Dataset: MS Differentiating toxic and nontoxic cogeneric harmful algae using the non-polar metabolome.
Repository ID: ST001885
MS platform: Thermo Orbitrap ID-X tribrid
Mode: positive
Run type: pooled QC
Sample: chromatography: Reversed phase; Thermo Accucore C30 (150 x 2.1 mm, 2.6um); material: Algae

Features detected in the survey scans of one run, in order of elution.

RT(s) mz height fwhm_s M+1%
15 800.604 5.7e5 2 51
43 242.000 1.2e6 3 27
43 265.016 5.5e5 3 22
44 151.035 3.0e6 3 6
44 170.066 2.6e6 3 7
44 223.989 1.2e6 3 -
44 252.144 1.1e6 4 -
44 653.415 1.0e6 2 -
44 614.385 9.4e5 4 62
44 254.987 7.9e5 2 -
44 274.018 6.5e5 2 -
44 284.047 6.4e5 3 28
44 584.356 6.1e5 4 56
44 152.036 5.8e5 3 -
44 179.074 5.6e5 5 -
45 227.139 1.5e6 4 14
45 202.180 1.2e6 4 -
45 680.424 8.5e5 4 64
45 606.370 8.4e5 5 31
45 658.411 8.0e5 4 82
45 650.396 8.0e5 4 86
45 672.409 8.0e5 3 74
45 724.451 7.2e5 3 66
45 628.383 6.8e5 4 83
45 702.438 6.5e5 4 79
45 701.393 5.9e5 3 43
45 180.102 4.3e6 4 11
45 171.044 2.6e6 3 -
45 213.091 2.4e6 3 -
45 245.113 2.3e6 4 7
45 184.032 2.0e6 2 -
45 525.288 1.8e6 3 20
45 569.314 1.4e6 3 29
45 174.149 1.3e6 4 -
45 299.160 1.1e6 4 -
45 613.341 1.1e6 3 30
45 592.372 9.9e5 4 44
45 267.014 9.3e5 3 -
45 570.359 8.8e5 3 47
45 285.025 8.8e5 3 30
45 716.435 8.5e5 3 59
45 657.367 8.4e5 3 -
45 194.118 8.1e5 3 -
45 195.061 8.0e5 2 -
45 694.422 7.3e5 4 90
45 308.041 7.1e5 3 -
45 166.086 7.0e5 4 -
45 166.065 7.0e5 3 -
45 746.464 5.8e5 4 51
45 196.008 5.5e5 2 -
46 349.183 4.3e6 3 19
46 393.210 3.7e6 3 16
46 305.157 2.8e6 3 9
46 437.236 2.3e6 3 -
46 481.262 1.8e6 3 24
46 331.008 1.6e6 2 -
46 245.067 1.2e6 3 -
46 260.113 1.2e6 4 -
46 333.005 1.1e6 2 -
46 261.131 1.1e6 3 -
46 872.542 9.1e5 4 49
46 636.398 9.0e5 4 65
46 401.262 8.9e5 3 27
46 511.327 8.7e5 3 32
46 916.569 6.1e5 4 52
46 541.262 6.0e5 3 -
46 335.002 5.9e5 3 -
46 960.595 5.8e5 4 48
46 696.438 4.5e6 4 32
46 341.037 3.3e6 2 28
46 740.464 3.1e6 4 34
46 352.066 1.9e6 3 17
46 784.490 1.8e6 4 37
46 365.157 1.4e6 3 -
46 828.516 1.4e6 4 42
46 415.254 1.3e6 2 -
46 409.183 1.1e6 3 -
46 217.105 7.0e5 3 -
46 489.314 6.8e5 4 51
46 445.288 6.6e5 4 44
46 497.236 6.5e5 3 31
46 329.134 6.4e5 5 -
46 200.165 5.5e5 3 -
47 169.110 4.0e6 3 -
47 300.202 4.0e6 3 15
47 371.228 3.8e6 3 18
47 321.137 2.9e6 4 9
47 754.480 2.6e6 3 45
47 332.129 2.1e6 3 11
47 239.149 2.1e6 3 -
47 363.199 1.5e6 3 -
47 372.259 1.4e6 4 19
47 798.506 1.4e6 4 44
47 407.225 1.1e6 2 -
47 319.173 1.1e6 3 -
47 416.285 1.1e6 4 -
47 465.046 9.9e5 3 -
47 701.494 9.2e5 3 55
47 195.123 9.2e5 3 -
47 451.251 8.4e5 2 -
47 328.233 8.4e5 3 -
47 842.532 7.5e5 3 31
47 423.275 6.2e5 5 -
47 504.338 5.7e5 4 -
47 710.453 4.6e6 3 33
47 341.217 4.0e6 3 20
47 297.191 3.4e6 3 11
47 379.173 2.0e6 2 -
47 453.845 1.8e6 5 -
47 385.243 1.7e6 3 -
47 423.199 1.5e6 3 -
47 467.225 9.3e5 2 -
47 340.259 8.3e5 3 -
47 173.448 5.4e5 21 -
48 290.160 2.9e6 3 18
48 227.175 2.6e6 3 -
48 216.123 2.0e6 3 -
48 724.570 1.5e6 3 30
48 386.275 1.4e6 3 -
48 342.249 1.2e6 3 -
48 696.538 9.2e5 3 43
48 253.165 8.4e5 3 -
48 430.301 8.0e5 3 -
48 256.082 7.7e5 4 -
48 905.680 7.3e5 3 66
48 230.139 1.4e6 3 -
48 260.149 1.2e6 4 -
48 287.149 6.2e5 6 -
48 242.139 6.1e5 4 -
49 300.181 4.0e6 4 16
49 332.170 3.6e6 4 15
49 227.128 2.8e6 3 -
49 255.123 2.4e6 3 -
49 288.181 2.2e6 6 16
49 314.196 2.2e6 5 15
49 272.186 2.0e6 4 19
49 269.138 1.9e6 4 -
49 244.154 1.3e6 3 -
49 304.175 1.3e6 6 -
49 209.117 1.3e6 4 -
49 213.112 1.1e6 3 -
49 336.202 8.4e5 3 -
49 195.102 6.4e5 5 -
49 304.212 6.3e5 8 -
49 225.112 6.2e5 5 -
49 430.207 5.8e5 7 -
50 360.202 4.0e6 8 17
50 332.207 4.0e6 5 19
50 316.212 2.6e6 7 18
50 272.149 2.5e6 3 14
50 346.186 1.9e6 5 20
50 402.212 1.7e6 7 24
50 257.138 1.3e6 4 -
50 286.165 1.2e6 4 -
50 344.170 1.1e6 4 -
50 271.154 1.1e6 5 -
50 191.107 1.0e6 3 -
50 281.138 9.1e5 6 -
50 374.181 7.6e5 6 -
50 297.133 6.3e5 6 -
50 288.144 6.2e5 4 -
50 286.201 4.2e6 4 13
50 241.143 3.8e6 3 15
50 258.170 2.6e6 5 13
50 390.212 1.8e6 6 22
50 283.154 1.7e6 7 18
50 302.160 1.5e6 4 -
50 376.197 1.5e6 6 28
50 358.186 1.4e6 5 21
50 348.202 1.3e6 7 20
50 251.128 8.2e5 6 -
50 357.191 8.1e5 5 -
50 169.086 7.9e5 6 -
50 285.133 6.6e5 3 -
50 311.149 6.6e5 6 -
50 420.223 6.2e5 8 -
50 177.127 6.1e5 4 -
51 344.207 3.7e6 7 22
51 404.264 3.5e6 10 19
51 404.228 2.8e6 6 20
51 330.191 2.6e6 6 18
51 223.133 2.0e6 4 -
51 205.122 1.9e6 4 -
51 416.228 1.8e6 8 28
51 446.238 1.7e6 7 26
51 372.202 1.6e6 7 20
51 239.128 1.5e6 5 -
51 460.254 1.5e6 9 -
51 315.180 1.5e6 4 -
51 237.149 1.4e6 7 -
51 388.197 1.4e6 5 -
51 356.207 1.2e6 7 -
51 299.149 1.2e6 6 -
51 434.238 1.2e6 7 26
51 313.165 1.2e6 5 -
51 490.265 1.2e6 7 27
51 341.196 1.1e6 9 -
51 392.228 1.1e6 7 -
51 516.280 1.0e6 10 -
51 339.180 9.9e5 7 -
